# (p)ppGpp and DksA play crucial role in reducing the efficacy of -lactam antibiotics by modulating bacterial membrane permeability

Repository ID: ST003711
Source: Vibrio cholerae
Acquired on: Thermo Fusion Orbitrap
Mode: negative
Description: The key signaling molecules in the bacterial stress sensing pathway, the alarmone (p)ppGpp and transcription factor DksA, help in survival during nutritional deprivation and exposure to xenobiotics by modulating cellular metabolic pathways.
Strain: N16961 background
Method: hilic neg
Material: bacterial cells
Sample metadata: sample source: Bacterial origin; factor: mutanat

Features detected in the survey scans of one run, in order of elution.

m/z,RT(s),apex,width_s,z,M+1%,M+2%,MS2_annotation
450.263,127,1.1e5,16,1,23,-,LPE 16:1; C21H42NO7P [M-H]-
695.333,127,8.0e4,23,1,15,-,
836.675,127,7.4e4,21,3,100,-,
70.946,129,4.1e5,23,-,-,-,
72.943,129,3.4e5,25,-,-,-,
80.975,129,1.0e5,18,-,-,-,
836.010,129,9.2e4,21,1,81,-,
94.990,129,8.1e4,18,-,-,-,
838.672,129,7.0e4,23,3,84,-,
117.019,133,1.5e5,12,-,-,-,
144.030,133,1.4e5,9,-,-,-,C5H6NO4-
190.018,134,1.8e5,11,1,6,-,C6H8NO4S-
75.009,134,7.0e4,20,-,-,-,
184.986,134,6.7e4,28,-,-,-,
101.024,136,1.2e6,11,1,4,-,C4H5O3-
257.044,136,7.4e5,12,1,8,32,
360.072,136,6.0e5,7,1,13,33,C12H15ClN5O6-
324.095,136,5.7e5,37,1,13,-,C12H14N5O6-
293.055,136,4.7e5,11,1,11,32,
229.156,136,2.7e5,9,1,11,-,C11H21N2O3-
298.070,136,1.8e5,37,1,12,36,
184.831,136,1.0e5,11,-,-,-,
182.834,136,9.8e4,11,-,-,-,
162.842,136,7.6e4,9,-,-,-,
164.839,136,7.5e4,7,-,-,-,
122.025,138,1.1e7,11,1,6,-,
136.892,138,2.1e5,23,-,-,-,
116.928,138,1.6e5,14,-,-,-,
258.764,138,1.1e5,12,-,-,-,
332.697,138,1.1e5,11,-,-,-,
334.694,138,8.8e4,11,-,-,-,
256.767,138,7.9e4,14,-,-,-,
135.895,138,7.1e4,25,-,-,-,
257.078,138,7.1e4,11,1,11,-,
134.047,140,3.4e5,25,-,-,-,C5H4N5-
133.051,140,2.9e5,12,1,5,-,
195.957,140,1.7e5,9,-,-,-,
220.002,140,8.9e4,9,-,-,-,
283.013,140,8.6e4,7,-,-,-,
197.808,140,8.4e4,39,-,-,-,
195.811,140,6.1e4,39,-,-,-,
151.061,141,9.5e4,18,-,-,-,
366.094,143,2.3e5,7,1,16,-,C15H16N3O8-
318.873,143,8.5e4,25,-,-,-,
145.050,145,1.7e6,11,1,6,1,C6H9O4-
280.042,145,6.8e5,28,-,-,-,
171.008,145,1.3e5,28,1,7,37,
282.896,145,1.2e5,27,1,6,74,
320.870,145,8.0e4,25,-,-,-,
127.040,145,7.8e4,11,-,-,-,
115.004,145,7.6e4,18,-,-,-,
135.031,147,5.4e6,25,1,5,-,C5H3N4O-
155.010,147,1.0e6,9,1,5,-,C5H3N2O4-
399.079,149,5.4e5,9,1,16,3,
89.024,152,1.9e6,11,1,3,1,
333.094,152,3.9e5,12,1,14,2,C12H17N2O9-
281.043,152,6.2e4,28,1,16,-,
279.039,154,6.8e6,28,-,-,-,
281.036,154,2.2e6,28,-,-,-,
92.025,154,7.1e4,25,-,-,-,
306.058,156,2.6e5,28,-,-,-,C9H12N3O9-
303.084,157,4.4e5,25,1,12,1,
230.103,157,1.8e5,9,1,10,-,C10H16NO5-
243.062,159,4.2e6,25,1,10,1,
282.039,159,2.1e5,28,1,10,-,
379.101,159,1.2e5,21,-,-,-,
215.140,159,7.7e4,7,-,-,-,
136.028,159,7.5e4,25,-,-,-,
289.068,161,4.3e5,21,1,11,-,
208.964,161,1.5e5,25,1,6,31,
286.177,161,7.8e4,9,1,13,-,C13H24N3O4-
327.024,163,7.7e4,23,-,-,-,
518.163,164,5.9e5,11,1,21,4,
274.094,166,8.6e6,9,1,12,1,C11H16NO7-
549.194,166,1.1e6,7,1,24,5,C22H33N2O14-
310.070,166,8.8e5,7,1,13,33,C11H17ClNO7-
348.026,166,2.0e5,9,1,12,38,
421.959,166,6.9e4,7,1,14,81,
337.089,168,2.1e5,9,1,11,-,C11H17N2O10-
302.066,170,6.0e5,9,1,11,31,
326.111,170,2.7e5,28,1,13,-,
312.095,170,1.3e5,23,1,14,-,
266.090,170,9.8e4,28,1,12,-,C10H12N5O4-
145.050,170,9.5e4,9,-,-,-,
187.019,170,8.3e4,21,-,-,-,
218.103,172,3.4e6,7,1,10,-,
300.182,172,5.3e5,7,1,17,-,C15H26NO5-
254.080,172,4.4e5,7,-,-,-,C9H17NO5 [M+Cl]-
231.135,172,4.3e5,9,1,13,-,C10H19N2O4-
251.079,172,3.0e5,30,1,10,-,Deoxyinosine; C10H12N4O4 [M-H]-
160.061,172,2.9e5,9,1,5,-,C6H10NO4-
256.077,172,1.3e5,7,1,13,-,
88.040,172,7.5e4,7,-,-,-,
292.036,172,7.0e4,9,-,-,-,
199.038,172,6.8e4,9,-,-,-,
188.093,173,5.2e5,5,-,-,-,C8H14NO4-
152.996,173,3.7e5,7,-,-,-,
131.035,173,2.6e5,20,1,6,-,C5H7O4-
197.009,173,1.6e5,9,1,7,-,C8H5O6-
302.172,173,8.9e4,9,-,-,-,
232.083,173,8.4e4,11,-,-,-,
128.035,175,4.4e6,7,1,6,-,
146.046,175,2.2e6,7,1,5,-,
137.035,175,6.7e5,7,-,-,-,C6H5N2O2-
177.040,175,6.6e5,9,1,6,-,2-keto-3-deoxy-d-gluconic acid; C6H10O6 [M-H]-
288.157,175,3.7e5,7,1,13,-,C12H22N3O5-
185.022,175,3.6e5,20,1,5,3,C4H10O6P-
217.119,175,3.4e5,7,-,-,-,C9H17N2O4-
283.069,175,3.2e5,5,-,-,-,
187.098,175,2.8e5,7,-,-,-,
200.056,175,2.7e5,7,1,7,-,
116.035,175,1.7e5,7,-,-,-,C4H6NO3-
87.009,175,1.4e5,14,-,-,-,
244.130,175,1.3e5,11,-,-,-,C10H18N3O4-
161.045,175,1.3e5,9,-,-,-,
257.151,175,1.2e5,7,-,-,-,
187.109,175,1.2e5,7,-,-,-,
485.273,175,1.2e5,7,-,-,-,
201.124,175,1.1e5,9,-,-,-,
132.030,175,1.1e5,5,-,-,-,
199.072,175,1.0e5,7,-,-,-,
74.025,175,1.0e5,7,-,-,-,
274.141,175,1.0e5,12,-,-,-,
211.001,175,9.6e4,7,-,-,-,
193.072,175,9.5e4,7,-,-,-,
201.968,175,8.6e4,5,-,-,-,
370.235,175,8.5e4,7,-,-,-,
343.199,175,7.0e4,9,-,-,-,
324.134,175,7.0e4,7,-,-,-,
318.167,175,6.6e4,7,-,-,-,
147.030,175,6.2e4,7,-,-,-,
359.125,175,6.2e4,7,1,18,-,
165.023,175,6.1e4,7,-,-,-,
105.019,177,1.4e6,16,1,3,1,C3H5O4-
149.045,177,5.1e5,12,1,6,-,
187.072,177,4.2e5,7,1,6,-,
258.146,177,2.9e5,7,1,11,-,C11H20N3O4-
173.057,177,8.8e4,7,-,-,-,
113.024,177,8.3e4,23,-,-,-,
165.077,177,7.1e4,25,-,-,-,
422.328,179,3.4e5,7,-,-,-,
75.009,179,2.1e5,12,-,-,-,
209.067,179,1.4e5,18,1,7,-,
227.140,179,9.6e4,16,1,12,-,C11H19N2O3-
71.014,179,7.0e4,20,-,-,-,
195.051,179,6.2e4,21,-,-,-,
215.067,182,2.0e6,9,1,9,1,C8H11N2O5-
185.057,182,8.4e4,12,-,-,-,
289.000,182,6.3e4,9,-,-,-,
110.036,184,1.4e6,20,1,4,1,
159.030,184,2.1e5,9,1,6,-,C6H7O5-
110.899,184,1.6e5,14,-,-,-,
121.029,184,8.0e4,32,-,-,-,
214.960,184,7.4e4,11,-,-,-,
216.051,186,3.6e5,12,1,9,-,C8H10NO6-
237.092,189,9.0e4,9,1,7,-,C8H17N2O4S-
414.939,189,7.1e4,43,-,-,-,
173.082,189,6.3e4,11,-,-,-,
343.003,193,1.2e5,39,-,-,-,
609.087,193,9.3e4,37,-,-,-,
341.006,195,3.3e5,39,-,-,-,
330.069,195,1.8e5,37,1,11,-,C10H12N5O8-
303.050,196,2.0e6,37,1,11,32,
645.064,196,6.1e4,37,1,23,66,
218.103,200,2.5e5,9,1,10,-,
376.983,200,6.5e4,44,-,-,-,
683.020,202,6.1e4,37,1,22,67,
117.019,209,1.9e6,16,1,5,1,
351.035,211,1.9e5,39,-,-,-,
73.029,211,1.9e5,16,1,4,-,
385.100,211,8.7e4,18,1,15,-,
647.043,212,6.1e4,37,1,24,44,
571.131,216,3.3e5,34,1,20,27,C20H24ClN8O10-
365.051,216,2.9e5,37,1,13,7,
268.071,216,1.9e5,37,1,11,10,
267.074,218,1.5e7,37,1,11,1,
535.154,218,6.1e5,34,1,21,4,C20H23N8O10-
573.110,218,2.7e5,34,1,20,-,
223.975,230,7.7e4,19,-,-,-,
335.881,230,6.9e4,18,-,-,-,
150.042,232,1.8e6,27,1,6,-,guanine; C5H5N5O [M-H]-
133.015,232,1.1e5,19,1,5,-,
300.182,232,8.0e4,14,1,17,-,
186.019,234,1.2e5,18,1,6,35,
297.907,234,6.6e4,18,-,-,-,
333.884,234,6.2e4,19,-,-,-,
266.090,237,1.6e5,34,1,12,-,C10H12N5O4-
137.036,242,1.4e5,9,1,7,-,C6H5N2O2-
128.959,244,7.8e4,37,-,-,-,
118.931,244,6.8e4,21,-,-,-,
127.001,244,6.2e4,69,-,-,-,
121.029,248,8.2e4,62,-,-,-,
243.062,250,2.0e5,28,1,11,-,C9H11N2O6-
92.928,250,7.9e4,48,-,-,-,
242.078,251,9.6e4,30,1,11,-,C9H12N3O5-
179.056,253,8.4e5,37,1,6,1,
146.046,253,3.7e5,9,1,6,-,
110.899,253,1.8e5,53,-,-,-,
279.039,253,8.6e4,11,-,-,-,
108.902,255,2.9e5,55,-,-,-,
258.764,255,7.7e4,50,-,-,-,
332.697,255,7.4e4,48,-,-,-,
390.082,255,6.2e4,28,1,13,31,
105.019,260,2.1e5,41,1,5,-,C3H5O4-
116.928,260,8.8e4,12,-,-,-,
128.959,264,7.1e4,23,-,-,-,
283.078,267,2.7e5,27,-,-,-,
128.035,271,5.9e5,9,1,5,-,
349.125,271,7.9e4,9,1,10,-,
354.106,273,8.5e4,34,-,-,-,C13H16N5O7-
200.056,274,1.7e5,14,1,10,-,C8H10NO5-
164.072,276,1.3e6,46,1,10,1,C9H11NO2 [M-H]-
220.083,276,1.4e5,43,1,9,-,C8H14NO6-
256.060,280,3.0e6,53,1,9,33,C8H15ClNO6-
280.104,281,9.7e4,53,1,13,-,C10H18NO8-
266.088,281,6.3e4,44,-,-,-,
245.043,285,3.1e6,16,1,7,2,C6H14O8P-
528.135,285,9.2e4,16,1,19,-,
130.087,287,2.5e6,37,1,0,-,C6H12NO2-
131.091,287,1.6e5,39,1,7,-,
318.976,287,8.4e4,19,1,6,38,
117.019,292,7.8e5,11,1,5,1,
73.029,292,8.1e4,12,-,-,-,
115.076,292,6.8e4,50,-,-,-,
282.085,296,7.8e6,27,1,11,1,
356.017,296,2.1e5,30,1,10,36,
380.062,296,2.0e5,25,1,11,8,C10H15N5O9P-
366.046,296,1.5e5,27,1,14,7,
675.086,296,6.5e4,25,1,20,69,
603.133,296,6.4e4,25,1,19,-,
601.153,297,9.6e5,25,1,21,30,C20H26ClN10O10-
318.061,297,7.5e5,28,1,11,32,
565.176,297,1.9e5,23,1,21,-,C20H25N10O10-
391.994,297,1.0e5,32,-,-,-,
283.082,297,9.4e4,23,1,7,9,
150.042,297,7.5e4,27,-,-,-,C5H4N5O-
393.991,299,6.5e4,41,1,16,23,
244.083,303,2.4e5,11,1,12,-,C10H14NO6-
121.029,306,6.9e4,52,-,-,-,
344.183,306,6.6e4,12,1,16,-,
158.989,310,6.6e4,91,-,-,-,
237.062,313,4.0e5,9,1,8,-,C8H13O8-
160.842,313,4.0e5,16,-,-,-,
215.067,313,3.9e5,7,-,-,-,
162.839,313,3.8e5,16,1,3,30,
279.039,313,3.8e5,7,1,9,34,
185.046,313,3.5e5,9,1,6,-,C8H9O5-
108.902,313,3.3e5,27,-,-,-,
267.074,313,3.2e5,9,1,12,-,C10H11N4O5-
110.899,313,2.1e5,32,-,-,-,
141.056,313,1.7e5,11,-,-,-,
303.050,313,1.5e5,7,1,11,36,C10H12ClN4O5-
97.066,313,1.5e5,11,-,-,-,
92.928,313,1.0e5,23,-,-,-,
274.093,313,1.0e5,7,-,-,-,
258.764,313,8.4e4,25,-,-,-,
332.697,313,8.0e4,21,-,-,-,
162.842,313,7.8e4,7,-,-,-,
334.694,313,7.2e4,23,-,-,-,
220.971,313,7.0e4,13,-,-,-,
257.819,313,6.9e4,14,-,-,-,
94.925,313,6.7e4,25,-,-,-,
135.031,313,6.6e4,9,-,-,-,
148.044,317,5.6e5,18,1,6,5,
197.808,319,2.8e5,21,1,2,47,
96.970,319,7.0e4,25,-,-,-,
117.019,321,4.2e5,12,1,5,-,C4H5O4-
195.811,321,2.0e5,21,1,3,-,
261.055,321,9.9e4,14,1,10,-,C9H13N2O5S-
181.072,322,1.0e5,9,1,6,-,
115.004,326,1.9e6,9,1,5,1,
217.048,326,2.0e5,16,1,6,33,
71.014,326,2.0e5,12,1,3,-,
231.015,326,1.2e5,9,-,-,-,
188.936,326,1.1e5,9,-,-,-,
295.067,328,1.4e5,9,1,13,-,C10H15O10-
215.033,331,3.7e6,16,1,7,33,
116.072,331,1.1e6,12,1,5,1,
101.024,331,2.0e5,20,1,5,-,C4H5O3-
132.946,331,7.8e4,43,-,-,-,
130.087,331,6.5e4,34,-,-,-,
89.024,333,1.7e5,46,1,4,-,
161.045,333,1.6e5,14,1,6,9,
113.024,333,1.4e5,16,1,6,-,
143.035,333,1.3e5,16,1,8,-,
239.077,333,1.0e5,16,1,10,-,C8H15O8-
225.062,333,7.6e4,16,1,7,-,
360.130,333,6.7e4,11,1,23,-,C15H22NO9-
179.056,335,1.1e6,16,1,7,1,
180.067,335,7.4e5,12,1,10,1,C9H10NO3-
142.975,337,3.4e5,60,1,3,8,
159.077,337,8.8e4,12,1,7,-,C6H11N2O3-
245.043,338,1.3e6,7,1,6,2,C6H14O8P-
114.056,338,4.1e5,11,1,6,-,
197.808,338,2.2e5,7,-,-,-,
217.003,338,2.0e5,50,1,7,2,
147.030,338,1.9e5,9,-,-,-,C5H7O5-
195.811,338,1.6e5,7,-,-,-,
199.805,338,1.1e5,7,-,-,-,
318.976,338,6.3e4,7,-,-,-,
129.019,338,6.3e4,9,-,-,-,
127.001,340,1.1e5,57,-,-,-,C3H4NaO4-
174.041,344,3.1e5,9,1,6,-,
304.992,344,9.6e4,7,-,-,-,C6H10O12P-
257.078,349,3.2e5,16,1,10,-,C10H13N2O6-
197.808,349,8.9e4,7,-,-,-,
121.029,351,6.3e4,18,1,13,-,
147.030,354,1.2e5,9,-,-,-,C5H7O5-
174.041,356,3.4e5,9,1,7,-,
159.077,356,1.4e5,9,-,-,-,C6H11N2O3-
382.551,358,2.6e5,9,-,-,-,
318.023,358,1.4e5,5,-,-,-,
133.014,360,2.6e7,10,1,4,1,C4H5O5-
115.004,360,3.2e6,10,1,4,1,C4H3O4-
331.055,360,1.9e6,12,1,11,8,
338.544,360,5.2e5,9,-,-,-,
369.011,360,3.9e5,12,-,-,-,
678.096,360,3.0e5,9,1,25,-,
71.014,360,2.9e5,10,1,3,-,
315.081,360,2.8e5,10,1,13,-,
516.064,360,1.7e5,9,-,-,-,
554.020,360,1.3e5,7,1,20,-,
353.037,360,1.3e5,12,-,-,-,
103.059,360,1.2e5,5,-,-,-,
259.130,360,1.1e5,16,1,10,-,C11H19N2O5-
339.046,360,9.3e4,7,-,-,-,
146.063,360,6.4e4,10,-,-,-,
245.114,361,2.9e5,10,1,12,-,
264.073,361,1.7e5,9,1,9,-,C9H14NO8-
558.065,361,1.4e5,10,1,19,-,C15H22N5O14P2-
184.002,361,1.3e5,16,-,-,-,
248.078,361,1.2e5,7,-,-,-,
293.099,361,1.1e5,12,1,14,-,
244.023,361,1.0e5,16,-,-,-,
146.067,361,9.9e4,12,-,-,-,
644.031,361,7.8e4,9,1,19,-,
181.986,361,7.4e4,7,-,-,-,
134.865,361,6.8e4,14,-,-,-,
606.075,363,9.6e5,9,1,17,4,
88.040,363,4.9e5,10,1,2,-,
302.534,363,1.0e5,9,2,23,-,
146.046,365,5.1e7,12,1,5,1,C5H8NO4-
128.035,365,5.9e6,12,1,6,-,
102.056,365,2.6e6,12,-,-,-,
257.007,365,2.0e5,10,1,6,-,C6H10O9P-
226.996,365,1.9e5,9,-,-,-,C5H8O8P-
213.017,365,1.9e5,10,1,7,-,C5H10O7P-
147.043,365,1.9e5,12,-,-,-,
306.077,365,1.8e5,10,1,12,-,
281.969,365,1.1e5,9,-,-,-,
344.040,365,7.7e4,9,-,-,-,
247.094,367,4.5e5,9,1,9,-,C9H15N2O6-
132.030,367,4.5e5,10,-,-,-,C4H7NO4 [M-H]-
96.960,367,2.5e5,12,-,-,-,
565.048,367,2.3e5,9,1,16,-,Uridine diphosphate glucose; C15H24N2O17P2 [M-H]-
318.060,367,1.8e5,12,1,10,-,C8H17NO10P-
132.868,367,1.1e5,12,-,-,-,
205.035,367,9.3e4,14,1,7,-,
173.057,367,8.3e4,10,-,-,-,
146.069,367,7.1e4,7,-,-,-,
168.028,367,6.9e4,14,-,-,-,
146.066,367,6.9e4,9,-,-,-,
146.517,367,6.6e4,9,-,-,-,
145.577,367,6.1e4,10,-,-,-,
146.025,367,6.1e4,10,-,-,-,
168.991,368,1.4e6,12,1,3,1,
233.078,368,6.6e5,9,1,8,-,
98.025,368,4.5e5,12,1,5,-,
316.044,368,3.2e5,12,1,9,-,C8H15NO10P-
118.051,368,3.0e5,10,1,6,-,
488.162,368,2.7e5,7,-,-,-,
160.061,368,1.5e5,10,1,9,-,
402.668,368,9.6e4,9,-,-,-,
354.000,368,7.6e4,17,-,-,-,
376.065,368,7.5e4,10,-,-,-,
171.006,370,1.3e6,16,1,3,4,C3H8O6P-
595.664,370,8.5e5,7,2,49,-,
346.056,370,3.1e5,14,1,10,-,C10H13N5O7P-
323.029,370,3.1e5,16,1,10,-,
275.089,370,2.1e5,9,1,11,-,C10H15N2O7-
101.024,370,1.3e5,65,-,-,-,C4H5O3-
511.107,370,1.3e5,7,1,18,-,
403.076,370,1.1e5,7,-,-,-,
229.012,372,1.4e6,16,1,6,2,C5H10O8P-
338.989,372,4.2e5,7,1,6,-,C6H13O12P2-
399.010,372,3.1e5,11,1,8,-,C8H17O14P2-
341.005,372,2.8e5,7,1,8,-,
303.012,372,1.7e5,9,1,8,-,C7H12O11P-
535.085,372,1.3e5,7,2,40,-,
401.026,372,9.9e4,9,-,-,-,
470.047,372,8.2e4,9,-,-,-,
305.028,372,6.8e4,9,-,-,-,
191.020,374,1.1e6,26,1,7,2,Citric acid; C6H8O7 [M-H]-
300.049,374,8.7e5,12,1,9,-,
524.626,374,2.4e5,7,2,38,-,
111.009,374,1.0e5,26,-,-,-,
74.025,374,9.5e4,12,-,-,-,
243.099,374,6.6e4,9,-,-,-,
154.975,375,4.6e5,16,1,2,-,
245.114,375,2.0e5,9,-,-,-,
